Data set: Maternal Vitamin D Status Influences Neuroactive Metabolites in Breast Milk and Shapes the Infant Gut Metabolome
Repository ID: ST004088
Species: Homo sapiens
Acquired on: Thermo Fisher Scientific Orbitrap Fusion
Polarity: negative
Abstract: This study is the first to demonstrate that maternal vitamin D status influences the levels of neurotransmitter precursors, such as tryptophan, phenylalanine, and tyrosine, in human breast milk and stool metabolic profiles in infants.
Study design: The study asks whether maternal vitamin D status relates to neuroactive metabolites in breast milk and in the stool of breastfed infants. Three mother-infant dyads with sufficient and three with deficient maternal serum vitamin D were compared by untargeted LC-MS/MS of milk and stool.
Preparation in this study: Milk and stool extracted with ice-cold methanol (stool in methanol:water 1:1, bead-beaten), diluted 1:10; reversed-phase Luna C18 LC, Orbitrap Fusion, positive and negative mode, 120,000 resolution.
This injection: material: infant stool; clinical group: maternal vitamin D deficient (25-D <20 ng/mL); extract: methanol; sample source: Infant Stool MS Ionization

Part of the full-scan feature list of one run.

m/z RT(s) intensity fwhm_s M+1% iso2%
134.8946 2011 3.7e4 8 - -
115.9206 2012 8.7e4 8 - -
202.0718 2013 1.8e4 2 - -
202.0713 2014 2.4e4 6 - -
177.0405 2015 1.9e4 6 - -
144.9234 2016 8.9e4 5 - -
100.9335 2016 6.7e4 4 - -
112.9855 2016 2.6e4 4 - -
362.9558 2016 2.1e4 11 - -
202.0711 2020 2.0e4 7 - -
115.9206 2020 6.8e4 4 - -
576.9555 2020 4.0e4 2 - -
144.0666 2020 2.2e4 4 - -
144.9234 2022 9.1e4 8 - -
117.0192 2022 6.4e4 3 - -
362.9560 2022 2.0e4 2 - -
202.0845 2023 1.7e4 11 - -
116.9285 2023 4.6e4 4 - -
202.0715 2023 1.9e4 3 - -
576.9556 2024 3.8e4 3 - -
519.3907 2024 3.1e4 4 - -
134.8946 2024 2.9e4 12 - -
117.0192 2025 6.4e4 2 - -
177.0404 2025 2.7e4 3 - -
202.0717 2025 1.7e4 2 - -
100.9335 2025 6.2e4 2 - -
116.9284 2026 7.1e4 2 - -
202.0716 2028 1.8e4 1 - -
115.9206 2029 7.1e4 14 - -
117.0192 2029 6.1e4 1 - -
158.0823 2029 5.4e4 3 - -
112.9855 2029 3.1e4 3 - -
132.9234 2029 2.7e4 18 - -
144.0666 2029 2.4e4 4 - -
100.9335 2029 6.2e4 2 - -
177.0405 2029 1.9e4 3 - -
116.9284 2030 8.1e4 4 - -
362.9559 2030 1.8e4 5 - -
617.4816 2031 9.6e4 5 - -
202.0713 2031 2.0e4 4 - -
362.9586 2031 1.8e4 4 - -
116.9284 2032 5.4e4 2 - -
144.9234 2035 5.3e4 5 - -
117.0192 2035 3.4e4 2 - -
202.0715 2035 1.8e4 5 - -
177.0404 2035 1.7e4 2 - -
168.9894 2035 1.0e5 5 - -
100.9335 2035 5.2e4 3 - -
115.9206 2036 6.5e4 6 - -
576.9556 2036 2.7e4 2 - -
116.9284 2037 6.4e4 5 - -
202.0843 2040 1.9e4 8 - -
116.9284 2040 7.2e4 5 - -
100.9335 2040 6.6e4 4 - -
362.9561 2040 1.7e4 5 - -
202.0714 2046 2.3e4 9 - -
116.9284 2047 7.7e4 6 - -
115.9206 2047 5.6e4 4 - -
117.0192 2047 2.8e4 3 - -
144.9234 2047 7.6e4 6 - -
177.0405 2048 2.3e4 5 - -
100.9335 2050 6.3e4 3 - -
117.0192 2050 6.2e4 2 - -
158.0823 2050 4.4e4 3 - -
112.9855 2050 3.3e4 2 - -
144.0666 2050 2.5e4 3 - -
362.9566 2050 2.1e4 4 - -
319.9828 2050 1.0e5 2 - -
617.4818 2050 7.3e4 2 42 7
462.9632 2050 7.2e4 3 - -
576.9557 2050 2.6e4 5 - -
519.3908 2050 2.5e4 2 34 -
202.0842 2051 2.6e4 9 - -
202.0845 2051 2.4e4 7 - -
202.0717 2053 1.7e4 2 - -
202.0697 2054 1.8e4 10 - -
116.9284 2054 5.7e4 3 - -
202.0719 2054 1.7e4 2 - -
202.0715 2055 2.5e4 4 - -
100.9335 2057 4.5e4 2 - -
117.0192 2057 2.6e4 2 - -
115.9206 2058 5.9e4 4 - -
116.9284 2059 6.6e4 4 - -
576.9556 2059 3.2e4 4 - -
202.0847 2059 1.8e4 6 - -
116.9284 2061 7.5e4 3 - -
115.9206 2061 6.1e4 5 - -
202.0716 2062 1.9e4 4 - -
100.9335 2063 4.3e4 6 - -
117.0192 2063 2.4e4 2 - -
144.9234 2067 8.4e4 5 - -
100.9335 2067 6.4e4 4 - -
115.9206 2067 6.0e4 7 - -
117.0192 2067 5.6e4 2 6 -
158.0823 2067 5.1e4 2 - -
112.9855 2067 3.2e4 5 - -
177.0404 2067 2.7e4 2 - -
132.9234 2067 2.2e4 2 - -
362.9829 2067 1.9e4 8 - -
202.0857 2068 1.6e4 7 - -
116.9284 2070 7.4e4 6 - -
462.9631 2070 6.8e4 2 - -
617.4817 2070 6.5e4 2 51 -
144.9234 2070 6.1e4 3 - -
100.9335 2070 4.9e4 5 - -
576.9556 2070 3.9e4 2 - -
202.0708 2074 1.9e4 3 - -
617.4817 2074 8.3e4 4 45 13
115.9206 2074 7.1e4 4 - -
519.3907 2074 2.8e4 4 - -
202.0713 2075 2.1e4 5 - -
202.0842 2076 2.2e4 3 - -
202.0720 2077 1.8e4 2 - -
117.0192 2077 5.4e4 2 - -
158.0823 2077 4.3e4 2 10 -
576.9556 2077 3.3e4 2 - -
112.9855 2077 2.8e4 4 - -
144.0666 2077 2.4e4 2 - -
362.9556 2077 2.4e4 2 - -
100.9335 2080 2.6e4 1 - -
144.9234 2081 9.9e4 2 - -
100.9335 2081 9.0e4 4 - -
116.9284 2081 8.9e4 7 - -
117.0192 2081 4.7e4 2 - -
177.0405 2081 2.2e4 2 - -
362.9826 2081 2.0e4 8 - -
144.0666 2081 1.9e4 2 - -
115.9206 2084 7.3e4 9 - -
100.9335 2084 6.1e4 4 - -
116.9284 2085 8.2e4 2 - -
117.0192 2085 4.3e4 2 - -
144.0666 2085 1.8e4 5 - -
100.9335 2085 6.3e4 1 - -
202.0715 2087 2.3e4 8 - -
116.9284 2087 7.9e4 5 - -
576.9556 2087 2.0e4 6 - -
362.9585 2087 1.7e4 5 - -
134.8946 2087 1.7e4 5 - -
618.4841 2088 2.5e4 3 - -
202.0717 2088 2.1e4 3 - -
115.9206 2090 7.4e4 4 - -
362.9554 2090 2.5e4 13 - -
144.9234 2091 1.1e5 9 - -
117.0192 2091 5.0e4 2 - -
362.9822 2091 2.8e4 4 - -
177.0405 2091 2.1e4 3 - -
202.0845 2091 1.8e4 6 - -
100.9335 2094 6.6e4 5 - -
117.0192 2094 4.4e4 2 - -
134.8946 2094 2.0e4 4 - -
132.9234 2095 3.1e4 36 - -
115.9206 2097 9.0e4 18 - -
116.9285 2097 9.0e4 4 - -
617.4816 2097 4.8e4 3 49 -
576.9556 2097 4.5e4 3 18 -
362.9557 2097 3.6e4 8 - -
318.9701 2097 2.8e4 5 - -
318.9687 2097 2.3e4 5 - -
418.9731 2097 2.3e4 3 - -
519.3907 2097 1.9e4 7 - -
100.9335 2097 6.2e4 2 - -
100.9335 2100 5.3e4 2 - -
117.0192 2102 5.2e4 9 - -
112.9855 2102 4.1e4 7 - -
100.9335 2102 5.8e4 4 - -
362.9556 2102 3.7e4 4 - -
318.9679 2104 2.2e4 6 - -
100.9335 2106 5.5e4 6 - -
146.9611 2107 2.9e4 13 - -
304.9138 2107 4.6e4 8 8 -
319.8890 2107 4.2e4 8 8 -
324.8818 2107 2.5e4 10 - -
322.8863 2109 6.9e4 10 9 -
362.9800 2109 3.8e4 4 - -
318.9884 2109 2.6e4 11 - -
158.0823 2109 7.2e4 7 - -
337.8620 2109 3.4e4 12 - -
145.9417 2109 3.3e4 22 - -
132.9234 2109 2.2e4 11 - -
242.9435 2109 2.1e4 16 - -
192.9288 2110 8.0e4 7 - -
189.9315 2110 6.3e4 11 - -
342.8545 2111 2.7e4 14 - -
115.9206 2111 6.5e4 4 - -
340.8590 2111 3.4e4 15 - -
112.9855 2112 5.9e4 4 - -
117.0192 2112 6.7e4 6 - -
323.8721 2112 1.8e4 15 - -
194.9243 2113 3.5e4 23 - -
146.9233 2113 6.2e4 14 - -
102.9334 2113 1.7e4 9 - -
100.9335 2115 3.3e4 3 - -
318.9682 2115 4.9e4 11 - -
148.9188 2115 2.4e4 24 - -
645.3254 2115 2.0e4 28 30 -
187.9418 2115 1.8e4 60 - -
117.0192 2116 7.9e4 3 - -
144.0666 2116 5.2e4 9 - -
144.9918 2116 1.8e4 14 - -
114.9340 2116 1.8e4 3 - -
116.0352 2116 1.7e4 4 - -
362.9827 2116 8.9e4 23 - -
231.9317 2116 8.3e4 78 - -
117.9286 2116 4.3e4 9 - -
318.9903 2117 4.5e4 17 - -
418.9732 2117 2.5e4 48 - -
117.9286 2118 4.2e4 2 - -
114.9340 2118 1.8e4 2 - -
115.9206 2119 4.3e4 6 - -
144.0666 2120 6.9e4 5 - -
203.9367 2120 4.7e4 72 - -
362.9519 2120 4.6e4 12 - -
100.9335 2120 2.6e4 5 - -
408.9749 2120 1.9e4 38 - -
116.0352 2120 1.7e4 2 - -
114.9340 2120 1.9e4 3 - -
117.9286 2121 4.6e4 2 - -
318.9902 2121 4.6e4 13 - -
325.1839 2121 2.2e4 24 - -
318.9684 2122 6.1e4 8 - -
190.9284 2122 5.7e4 6 4 -
146.9385 2122 3.6e4 6 - -
218.9862 2122 2.7e4 42 - -
145.0506 2122 2.7e4 13 - -
364.9738 2123 6.9e4 41 - -
363.9665 2123 1.8e4 7 - -
118.9924 2123 1.8e4 5 - -
114.9340 2123 1.9e4 92 - -
117.9286 2124 4.1e4 5 - -
144.9918 2125 1.7e4 3 - -
112.9855 2125 8.1e4 14 4 -
146.9385 2125 5.7e4 3 - -
192.9288 2126 5.8e4 28 4 -
146.9233 2126 4.3e4 6 - -
296.9778 2127 7.9e4 45 - -
112.9855 2128 7.7e4 2 - -
117.0192 2128 9.5e4 16 - -
364.9166 2128 3.3e4 5 - -
361.0374 2128 3.1e4 6 - -
362.9584 2129 1.1e5 10 - -
515.2879 2129 3.4e4 19 - -
112.9855 2129 7.4e4 4 - -
131.0349 2130 1.9e4 23 - -
146.9385 2130 8.5e4 5 - -
311.1686 2130 2.7e4 40 - -
180.8401 2130 2.2e4 59 - -
362.9827 2131 9.1e4 8 - -
288.6195 2131 3.7e4 56 - -
514.2846 2132 1.2e5 19 - -
145.0506 2132 3.2e4 7 - -
157.0506 2132 1.6e4 24 - -
320.8859 2132 1.9e4 39 - -
145.9307 2133 1.1e5 8 - -
207.9311 2133 5.1e4 8 - -
117.9286 2133 4.2e4 4 - -
362.9846 2134 1.1e5 2 - -
112.9855 2134 7.7e4 2 - -
318.9907 2134 5.5e4 17 - -
146.9233 2135 3.3e4 4 - -
178.8430 2135 3.1e4 71 - -
146.9385 2135 1.2e5 6 - -
118.9924 2135 1.7e4 7 - -
117.9286 2136 3.8e4 3 - -
117.0192 2138 9.2e4 4 - -
362.9828 2138 7.8e4 8 - -
174.9561 2139 1.1e5 10 - -
362.9585 2139 7.5e4 14 - -
117.9286 2139 3.6e4 4 - -
145.0506 2139 3.4e4 8 - -
102.9487 2139 2.5e4 15 - -
117.0192 2140 9.3e4 4 - -
318.9684 2140 4.9e4 12 - -
146.9233 2141 2.9e4 4 - -
145.0505 2141 3.0e4 2 - -
180.9734 2141 2.4e4 84 - -
117.0192 2143 8.6e4 5 - -
102.9487 2143 3.0e4 2 - -
318.9905 2144 3.3e4 10 - -
146.9233 2145 3.1e4 32 - -
145.0506 2146 3.6e4 6 - -
318.9686 2146 3.9e4 14 - -
117.9286 2146 3.7e4 7 - -
176.8433 2147 3.6e4 74 - -
338.8586 2147 3.5e4 65 - -
112.9855 2148 8.7e4 46 - -
311.8517 2149 1.7e4 79 - -
318.9706 2149 3.5e4 5 - -
517.2843 2151 1.8e4 18 - -
117.0192 2151 9.5e4 6 - -
117.9286 2151 3.3e4 93 13 -
101.9408 2151 2.7e4 19 - -
362.9889 2151 2.1e4 4 - -
144.0666 2152 8.8e4 27 - -
145.0506 2152 3.9e4 10 - -
102.9487 2152 3.1e4 13 - -
279.6142 2153 5.2e4 46 30 -
178.8404 2153 2.2e4 68 - -
318.9903 2154 2.3e4 9 - -
295.1113 2154 2.8e4 47 - -
296.6167 2155 1.7e4 24 - -
336.8585 2156 6.7e4 69 - -
387.1142 2156 2.4e4 103 17 -
443.1745 2156 1.7e4 20 - -
362.9835 2157 4.6e4 3 - -
318.9904 2159 2.3e4 15 - -
192.9288 2159 3.7e4 13 - -
296.1192 2159 1.8e4 37 - -
429.1951 2159 1.7e4 30 27 -
362.9562 2160 4.7e4 13 - -
362.9583 2160 4.0e4 10 - -
117.0192 2160 9.6e4 16 - -
362.9859 2161 3.9e4 6 - -
144.0666 2161 8.4e4 6 - -
305.1245 2161 4.1e4 53 - -
102.9487 2162 3.0e4 5 - -
318.9704 2162 1.8e4 9 - -
145.0506 2164 4.0e4 3 - -
467.2109 2164 1.8e4 31 - -
318.9686 2165 2.5e4 21 - -
353.8554 2165 1.7e4 8 - -
453.7862 2165 2.3e4 61 - -
309.8562 2167 4.5e4 99 - -
145.0506 2168 4.1e4 3 - -
206.9727 2169 6.2e4 103 - -
469.2266 2169 3.9e4 56 - -
239.9030 2169 3.9e4 92 - -
365.8835 2169 2.3e4 104 - -
375.8430 2169 1.8e4 89 - -
362.9583 2169 3.2e4 5 - -
188.9331 2169 1.9e4 73 - -
145.0506 2170 4.0e4 4 - -
353.8562 2171 1.6e4 8 - -
362.9828 2172 2.9e4 6 - -
144.0666 2173 8.6e4 11 - -
174.9561 2173 7.1e4 3 - -
413.2001 2174 2.1e4 23 - -
132.8678 2175 2.2e4 106 - -
101.9409 2175 3.6e4 68 - -
117.0192 2176 9.1e4 4 - -
362.9827 2176 3.1e4 7 - -
353.8556 2176 1.7e4 7 - -
261.8510 2178 4.6e4 87 - -
129.0557 2179 4.6e4 38 - -
102.9487 2179 3.0e4 9 - -
303.9134 2179 1.9e4 95 - -
236.9295 2179 9.0e4 97 - -
285.9085 2179 2.7e4 93 - -
178.9777 2180 2.7e4 92 - -
145.0506 2181 4.5e4 8 - -
615.7110 2181 1.9e4 71 20 -
305.8605 2181 3.1e4 82 - -
143.9354 2182 2.3e4 91 - -
117.0192 2182 1.1e5 4 - -
144.0666 2182 8.9e4 4 - -
353.8556 2182 2.0e4 8 - -
498.7840 2182 7.7e4 80 - -
192.9288 2182 2.9e4 6 - -
247.9625 2182 1.7e4 73 - -
174.9561 2183 6.8e4 32 - -
129.0557 2183 4.9e4 5 8 -
496.7886 2183 1.7e4 74 - -
116.0352 2184 2.5e4 210 - -
117.0192 2185 8.8e4 4 - -
145.0506 2185 4.9e4 7 - -
237.9303 2185 3.6e4 93 - -
129.0556 2186 5.1e4 4 - -
102.9487 2186 2.8e4 22 - -
362.9582 2186 1.7e4 7 - -
180.8996 2187 3.0e4 108 - -
356.8302 2187 1.8e4 72 - -
353.8562 2187 1.8e4 13 - -
117.0192 2188 8.7e4 4 - -
112.9855 2188 8.2e4 6 - -
500.7845 2189 2.5e4 68 - -
129.0556 2191 5.3e4 4 - -
192.9288 2192 2.7e4 17 - -
112.9855 2192 8.3e4 9 - -
117.0192 2193 8.6e4 4 - -
469.7811 2193 5.1e4 78 - -
145.0506 2194 4.8e4 9 - -
350.8579 2195 5.0e4 88 - -
236.9265 2195 4.1e4 94 - -
146.9386 2196 1.3e5 5 - -
117.0192 2196 9.4e4 7 - -
129.0556 2196 5.4e4 5 - -
144.0666 2197 9.3e4 7 - -
353.8563 2198 2.0e4 5 - -
129.0556 2199 6.0e4 5 - -
144.0666 2199 9.0e4 3 - -
145.0506 2199 4.4e4 3 - -
362.9828 2199 1.7e4 13 - -
145.0506 2201 4.5e4 3 - -
112.9855 2202 8.2e4 6 - -
181.9917 2203 1.9e4 88 - -
144.0666 2204 9.0e4 3 - -
145.0506 2204 4.2e4 3 - -
118.9925 2204 2.2e4 193 - -
117.0192 2204 9.3e4 7 - -
353.8561 2205 1.7e4 6 - -
144.0666 2207 9.2e4 8 - -
